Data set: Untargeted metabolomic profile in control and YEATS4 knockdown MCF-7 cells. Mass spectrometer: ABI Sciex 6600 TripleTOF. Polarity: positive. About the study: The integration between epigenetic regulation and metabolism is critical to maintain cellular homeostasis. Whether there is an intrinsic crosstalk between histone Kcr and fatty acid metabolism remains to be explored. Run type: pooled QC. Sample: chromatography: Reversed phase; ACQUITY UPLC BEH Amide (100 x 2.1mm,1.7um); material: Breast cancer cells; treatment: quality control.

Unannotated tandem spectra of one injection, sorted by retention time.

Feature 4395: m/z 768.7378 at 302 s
mz:176.8844 int:0.78; mz:178.8788 int:0.18; mz:314.7965 int:0.09; mz:330.8342 int:0.12; mz:332.8260 int:0.12; mz:370.7751 int:0.15; mz:372.8536 int:0.15; mz:374.8372 int:0.18; mz:376.8398 int:0.09; mz:412.7832 int:0.94; mz:414.7757 int:0.27; mz:428.8112 int:0.18; mz:430.8099 int:0.20; mz:468.7523 int:0.70; mz:472.7956 int:0.12; mz:474.8207 int:0.09; mz:510.7701 int:0.97; mz:512.7603 int:0.46; mz:528.7922 int:0.21; mz:566.7370 int:1.00; mz:608.7499 int:0.28; mz:610.7488 int:0.17

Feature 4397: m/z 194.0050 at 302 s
mz:40.9637 int:1.00; mz:52.0397 int:0.33; mz:62.9656 int:0.29; mz:63.9890 int:0.29; mz:64.8960 int:0.29; mz:65.0796 int:0.33; mz:66.9154 int:0.29; mz:67.0488 int:0.29; mz:69.8884 int:0.29; mz:88.9960 int:0.33; mz:93.8886 int:0.33; mz:100.9239 int:0.33; mz:107.0236 int:0.33; mz:108.9865 int:0.29; mz:117.0866 int:0.29; mz:118.0908 int:0.29; mz:119.9352 int:0.29; mz:122.9568 int:0.29; mz:123.9186 int:0.29; mz:128.0290 int:0.29; mz:128.1372 int:0.29; mz:190.7979 int:0.33

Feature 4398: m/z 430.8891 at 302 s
mz:136.9441 int:1.00; mz:234.9265 int:0.07

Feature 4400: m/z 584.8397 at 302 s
mz:94.9305 int:0.41; mz:136.9474 int:0.48; mz:138.9429 int:0.13; mz:158.8855 int:0.04; mz:176.8770 int:1.00; mz:178.8806 int:0.13; mz:191.9955 int:0.13; mz:192.9158 int:0.34; mz:193.2067 int:0.04; mz:195.8273 int:0.04; mz:225.2025 int:0.04; mz:234.9244 int:0.47; mz:235.9206 int:0.09; mz:236.9232 int:0.18; mz:266.2298 int:0.04; mz:270.9398 int:0.04; mz:290.8922 int:0.67; mz:388.8672 int:0.09; mz:508.6855 int:0.13; mz:550.6861 int:0.09; mz:552.6964 int:0.09; mz:554.6971 int:0.09

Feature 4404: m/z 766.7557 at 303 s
mz:136.9408 int:0.05; mz:176.8807 int:0.50; mz:177.8802 int:0.05; mz:178.8844 int:0.07; mz:314.8015 int:0.05; mz:330.8394 int:0.34; mz:372.8428 int:0.70; mz:374.8345 int:0.31; mz:411.4964 int:0.05; mz:412.7803 int:0.53; mz:428.8112 int:0.36; mz:470.8145 int:0.18; mz:472.8078 int:0.23; mz:508.7996 int:0.05; mz:510.7638 int:1.00; mz:526.7937 int:0.33; mz:536.7037 int:0.05; mz:568.8065 int:0.07; mz:570.7925 int:0.12; mz:608.7499 int:0.20; mz:624.7800 int:0.10; mz:669.3015 int:0.07

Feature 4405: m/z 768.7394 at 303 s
mz:176.8807 int:0.70; mz:178.8806 int:0.11; mz:314.7990 int:0.14; mz:330.8342 int:0.08; mz:332.8311 int:0.19; mz:370.7724 int:0.09; mz:372.8428 int:0.12; mz:374.8481 int:0.27; mz:412.7774 int:0.74; mz:414.7814 int:0.28; mz:428.8112 int:0.28; mz:430.8041 int:0.27; mz:468.7523 int:0.46; mz:472.8231 int:0.13; mz:510.7638 int:1.00; mz:512.7508 int:0.46; mz:526.8002 int:0.11; mz:528.7922 int:0.25; mz:566.7370 int:0.85; mz:608.7499 int:0.19; mz:610.7488 int:0.09; mz:626.7769 int:0.09

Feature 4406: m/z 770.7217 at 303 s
mz:176.8807 int:1.00; mz:178.8844 int:0.24; mz:180.8824 int:0.13; mz:332.8362 int:0.13; mz:370.7643 int:0.18; mz:372.7668 int:0.16; mz:412.7774 int:0.45; mz:414.7814 int:0.65; mz:416.7845 int:0.19; mz:430.8187 int:0.13; mz:432.8162 int:0.13; mz:452.7048 int:0.32; mz:468.7584 int:0.96; mz:470.7504 int:0.37; mz:510.7669 int:0.37; mz:512.7667 int:0.88; mz:514.7703 int:0.16; mz:550.6993 int:0.94; mz:566.7336 int:0.93; mz:568.7328 int:0.58; mz:610.7454 int:0.33; mz:648.6806 int:0.16

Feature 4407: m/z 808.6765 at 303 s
mz:176.8788 int:0.53; mz:178.8825 int:0.11; mz:414.7871 int:0.14; mz:416.8878 int:0.08; mz:452.7138 int:0.14; mz:468.7584 int:0.13; mz:470.7474 int:0.28; mz:508.6728 int:0.08; mz:510.7669 int:0.08; mz:512.7540 int:0.27; mz:514.7640 int:0.11; mz:514.8788 int:0.08; mz:550.7026 int:1.00; mz:552.7030 int:0.11; mz:566.7270 int:0.23; mz:568.7361 int:0.56; mz:606.6713 int:0.15; mz:610.7523 int:0.11; mz:612.7336 int:0.11; mz:648.6806 int:0.58; mz:664.7065 int:0.08; mz:666.7153 int:0.15

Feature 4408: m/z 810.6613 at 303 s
mz:176.8844 int:0.38; mz:178.8806 int:0.17; mz:372.8455 int:0.13; mz:414.7786 int:0.13; mz:418.8816 int:0.13; mz:452.7108 int:0.17; mz:454.7044 int:0.13; mz:456.8226 int:0.13; mz:468.7462 int:0.13; mz:470.7626 int:0.13; mz:494.7814 int:0.17; mz:508.6919 int:0.43; mz:550.6993 int:0.47; mz:552.6964 int:0.93; mz:554.7037 int:0.17; mz:568.7395 int:0.27; mz:570.7253 int:0.26; mz:590.6342 int:0.24; mz:606.6747 int:1.00; mz:608.6736 int:0.21; mz:650.6830 int:0.30; mz:704.6528 int:0.21

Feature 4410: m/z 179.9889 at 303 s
mz:40.9609 int:1.00; mz:41.9982 int:0.43; mz:45.0348 int:0.43; mz:52.9479 int:0.43; mz:55.8972 int:0.43; mz:59.9623 int:0.43; mz:61.9437 int:0.43; mz:64.9333 int:0.43; mz:65.9006 int:0.43; mz:66.0068 int:0.43; mz:70.0306 int:0.43; mz:73.9738 int:0.43; mz:79.9573 int:0.43; mz:82.8994 int:0.43; mz:85.9115 int:0.43; mz:88.0320 int:0.43; mz:90.9046 int:0.43; mz:92.8998 int:0.43; mz:95.0359 int:0.43; mz:96.0703 int:0.43; mz:102.9970 int:0.43; mz:106.0791 int:0.43

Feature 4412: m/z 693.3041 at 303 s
mz:136.9439 int:0.01; mz:176.8786 int:0.11; mz:178.8729 int:0.01; mz:234.9263 int:0.06; mz:236.9252 int:0.03; mz:290.8943 int:0.04; mz:332.9051 int:0.03; mz:334.9056 int:0.02; mz:372.8478 int:0.03; mz:619.2765 int:0.02; mz:631.2667 int:0.04; mz:649.2778 int:0.29; mz:675.2805 int:0.06; mz:693.2976 int:1.00

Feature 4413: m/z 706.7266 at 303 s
mz:94.9428 int:0.04; mz:138.9163 int:0.04; mz:151.0845 int:0.04; mz:176.8768 int:0.55; mz:178.8823 int:0.22; mz:183.0110 int:0.04; mz:234.9241 int:0.04; mz:295.9521 int:0.04; mz:314.8011 int:0.28; mz:316.3090 int:0.04; mz:336.9585 int:0.04; mz:350.8673 int:0.04; mz:352.7810 int:0.04; mz:370.7693 int:0.04; mz:412.7742 int:1.00; mz:510.7632 int:0.43; mz:608.6314 int:0.08; mz:619.2590 int:0.08; mz:631.2526 int:0.12; mz:632.6622 int:0.08; mz:649.2707 int:0.49; mz:693.2976 int:0.93

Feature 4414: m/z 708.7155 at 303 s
mz:94.9304 int:0.08; mz:136.9439 int:0.15; mz:176.8805 int:0.79; mz:178.8842 int:0.23; mz:191.9934 int:0.08; mz:218.9468 int:0.23; mz:234.9306 int:0.15; mz:314.7986 int:0.15; mz:316.9317 int:0.23; mz:332.9077 int:0.23; mz:370.7693 int:0.39; mz:372.8261 int:0.15; mz:412.7742 int:0.62; mz:414.7724 int:0.64; mz:452.7163 int:0.15; mz:468.7457 int:1.00; mz:488.8064 int:0.15; mz:512.7535 int:0.39; mz:512.9030 int:0.15; mz:524.7952 int:0.15; mz:566.7398 int:0.15; mz:701.2428 int:0.23

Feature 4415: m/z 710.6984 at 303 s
mz:136.9472 int:0.11; mz:176.8768 int:1.00; mz:178.8748 int:0.11; mz:234.9263 int:0.17; mz:316.7916 int:0.11; mz:318.8987 int:0.17; mz:332.9128 int:0.17; mz:334.8953 int:0.11; mz:356.8737 int:0.17; mz:370.7477 int:0.11; mz:372.7556 int:0.23; mz:412.7713 int:0.11; mz:414.7867 int:0.23; mz:416.8817 int:0.43; mz:452.7133 int:0.68; mz:454.8358 int:0.17; mz:468.7457 int:0.17; mz:470.7500 int:0.35; mz:488.8282 int:0.11; mz:490.8188 int:0.11; mz:550.6921 int:0.31; mz:568.7087 int:0.17

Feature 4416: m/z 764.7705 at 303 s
mz:176.8824 int:0.70; mz:178.8804 int:0.04; mz:234.9155 int:0.04; mz:332.9128 int:0.04; mz:372.8424 int:1.00; mz:412.7856 int:0.04; mz:469.3697 int:0.04; mz:470.8170 int:0.52; mz:568.7959 int:0.09; mz:573.2994 int:0.04

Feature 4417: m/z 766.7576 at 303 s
mz:136.9407 int:0.05; mz:176.8768 int:0.72; mz:178.8767 int:0.24; mz:234.9263 int:0.12; mz:314.8011 int:0.07; mz:330.8237 int:0.44; mz:334.9133 int:0.05; mz:372.8370 int:0.68; mz:374.8396 int:0.70; mz:412.7799 int:0.67; mz:428.8137 int:0.77; mz:470.8232 int:0.29; mz:471.8239 int:0.05; mz:472.8165 int:0.40; mz:510.7601 int:1.00; mz:526.7964 int:0.63; mz:568.8093 int:0.07; mz:570.7986 int:0.15; mz:608.7320 int:0.20; mz:624.7830 int:0.07; mz:669.2936 int:0.10; mz:746.6392 int:0.07

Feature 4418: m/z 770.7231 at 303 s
mz:176.8805 int:0.82; mz:178.8767 int:0.17; mz:314.8011 int:0.09; mz:370.7667 int:0.19; mz:372.7800 int:0.09; mz:412.7799 int:0.37; mz:414.7753 int:0.47; mz:416.7812 int:0.15; mz:432.8012 int:0.09; mz:452.7193 int:0.20; mz:468.7518 int:0.74; mz:470.7469 int:0.36; mz:510.7569 int:0.43; mz:512.7598 int:0.85; mz:514.7698 int:0.15; mz:526.7996 int:0.09; mz:530.7714 int:0.12; mz:550.6955 int:1.00; mz:566.7331 int:0.95; mz:568.7456 int:0.38; mz:610.7413 int:0.29; mz:648.6764 int:0.15

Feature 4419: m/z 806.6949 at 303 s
mz:176.8805 int:0.27; mz:178.8804 int:0.07; mz:234.9327 int:0.05; mz:314.7912 int:0.05; mz:332.9025 int:0.05; mz:370.7612 int:0.10; mz:409.4972 int:0.05; mz:412.7713 int:0.15; mz:414.7810 int:0.17; mz:452.7073 int:0.07; mz:468.7579 int:0.33; mz:510.7505 int:0.14; mz:512.7598 int:0.67; mz:550.6955 int:0.22; mz:566.7297 int:1.00; mz:568.7322 int:0.07; mz:591.6381 int:0.07; mz:592.6401 int:0.07; mz:608.7597 int:0.16; mz:610.7448 int:0.16; mz:648.6907 int:0.07; mz:664.7059 int:0.07

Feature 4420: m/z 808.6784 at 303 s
mz:176.8786 int:0.41; mz:178.8880 int:0.08; mz:412.7713 int:0.10; mz:414.7953 int:0.10; mz:416.8874 int:0.08; mz:452.7133 int:0.15; mz:454.8598 int:0.13; mz:468.7610 int:0.24; mz:470.7469 int:0.39; mz:508.6913 int:0.10; mz:510.7728 int:0.10; mz:512.7598 int:0.22; mz:514.8719 int:0.08; mz:550.6955 int:1.00; mz:552.6992 int:0.14; mz:566.7365 int:0.19; mz:568.7289 int:0.55; mz:606.6707 int:0.23; mz:610.7482 int:0.21; mz:612.7225 int:0.13; mz:648.6799 int:0.50; mz:666.7183 int:0.10

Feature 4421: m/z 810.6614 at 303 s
mz:176.8786 int:0.46; mz:178.8748 int:0.15; mz:418.8812 int:0.15; mz:454.7280 int:0.15; mz:470.7439 int:0.28; mz:472.7432 int:0.15; mz:508.6913 int:0.43; mz:510.8173 int:0.15; mz:514.7635 int:0.15; mz:516.8509 int:0.15; mz:550.7054 int:0.35; mz:552.6959 int:0.98; mz:554.7925 int:0.20; mz:568.7289 int:0.34; mz:570.7348 int:0.25; mz:590.6506 int:0.25; mz:606.6602 int:1.00; mz:608.6730 int:0.25; mz:648.6728 int:0.20; mz:650.6752 int:0.50; mz:688.6245 int:0.15; mz:704.6484 int:0.20

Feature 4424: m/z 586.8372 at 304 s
mz:94.9332 int:0.10; mz:136.9439 int:0.43; mz:138.9461 int:0.11; mz:176.8843 int:1.00; mz:178.8748 int:0.06; mz:191.9876 int:0.04; mz:192.9117 int:0.10; mz:194.0083 int:0.08; mz:194.9156 int:0.06; mz:234.9370 int:0.08; mz:235.9333 int:0.04; mz:236.8992 int:0.06; mz:290.8943 int:0.06; mz:292.9016 int:0.06; mz:390.8369 int:0.06; mz:510.6902 int:0.04; mz:552.6992 int:0.04

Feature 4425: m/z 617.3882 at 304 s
mz:169.1942 int:0.01; mz:176.8786 int:0.03; mz:178.8842 int:0.01; mz:180.8690 int:0.01; mz:194.8391 int:0.01; mz:225.1285 int:0.01; mz:225.9812 int:0.03; mz:234.9306 int:0.01; mz:253.1741 int:0.01; mz:290.8512 int:0.01; mz:292.8655 int:0.01; mz:294.7107 int:0.01; mz:307.6757 int:0.01; mz:323.9631 int:0.03; mz:399.2445 int:0.02; mz:498.3196 int:0.01; mz:516.3302 int:0.01; mz:520.1662 int:0.01; mz:555.3852 int:0.02; mz:599.3889 int:0.01; mz:615.4633 int:0.01; mz:617.3859 int:1.00

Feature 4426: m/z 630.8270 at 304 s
mz:176.8805 int:1.00; mz:178.8804 int:0.13; mz:234.9220 int:0.03; mz:236.9273 int:0.04; mz:290.8943 int:0.04; mz:292.8968 int:0.05; mz:314.7986 int:0.04; mz:330.8314 int:0.23; mz:372.8424 int:0.11; mz:374.8477 int:0.05; mz:412.7799 int:0.06; mz:428.8079 int:0.04

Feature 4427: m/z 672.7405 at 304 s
mz:94.9318 int:0.04; mz:176.8805 int:1.00; mz:177.8856 int:0.04; mz:178.8786 int:0.25; mz:234.9220 int:0.08; mz:236.9252 int:0.04; mz:274.8560 int:0.04; mz:314.7986 int:0.11; mz:316.7991 int:0.16; mz:330.8237 int:0.11; mz:370.7748 int:0.56; mz:372.7637 int:0.25; mz:374.8423 int:0.08; mz:412.7885 int:0.26; mz:414.7753 int:0.75; mz:416.7812 int:0.11; mz:452.7163 int:0.31; mz:468.7457 int:0.43; mz:470.7591 int:0.15; mz:512.7725 int:0.08; mz:550.6921 int:0.11; mz:646.6163 int:0.06

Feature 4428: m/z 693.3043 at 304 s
mz:176.8768 int:0.02; mz:619.2590 int:0.01; mz:631.2809 int:0.04; mz:649.2778 int:0.27; mz:675.2951 int:0.03; mz:693.3050 int:1.00

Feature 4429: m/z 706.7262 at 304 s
mz:94.9332 int:0.04; mz:176.8805 int:0.23; mz:178.8767 int:0.07; mz:314.8011 int:0.05; mz:353.8932 int:0.04; mz:372.8506 int:0.04; mz:412.7856 int:0.25; mz:510.7569 int:0.05; mz:619.2555 int:0.04; mz:631.2632 int:0.05; mz:649.2707 int:0.29; mz:675.2732 int:0.05; mz:691.1752 int:0.04; mz:693.3013 int:1.00

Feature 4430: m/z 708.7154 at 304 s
mz:69.9541 int:0.11; mz:136.9439 int:0.11; mz:176.8805 int:1.00; mz:178.8804 int:0.37; mz:234.9241 int:0.22; mz:314.8086 int:0.22; mz:316.8066 int:0.11; mz:316.9342 int:0.22; mz:332.9077 int:0.22; mz:370.7693 int:0.49; mz:412.7742 int:0.54; mz:414.7753 int:0.73; mz:414.9098 int:0.11; mz:452.7193 int:0.11; mz:468.7549 int:0.85; mz:488.8188 int:0.11; mz:510.7601 int:0.16; mz:512.7662 int:0.42; mz:550.7087 int:0.11; mz:566.7432 int:0.11; mz:693.3235 int:0.11; mz:701.2391 int:0.11

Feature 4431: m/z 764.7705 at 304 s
mz:176.8768 int:0.54; mz:178.8804 int:0.05; mz:234.9284 int:0.03; mz:301.3242 int:0.03; mz:372.8424 int:1.00; mz:414.7839 int:0.03; mz:468.7457 int:0.05; mz:470.8293 int:0.70; mz:510.7569 int:0.03; mz:512.7693 int:0.03; mz:568.7925 int:0.14

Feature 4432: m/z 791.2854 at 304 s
mz:176.8768 int:0.04; mz:649.2850 int:0.03; mz:657.2232 int:0.04; mz:693.3050 int:0.57; mz:701.2502 int:1.00

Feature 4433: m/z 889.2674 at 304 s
mz:176.8824 int:0.09; mz:649.2742 int:0.04; mz:693.2976 int:0.33; mz:701.2502 int:1.00; mz:713.2623 int:0.08; mz:731.2590 int:0.40; mz:739.2156 int:0.21; mz:769.2339 int:0.12; mz:799.2178 int:0.10; mz:829.2448 int:0.08
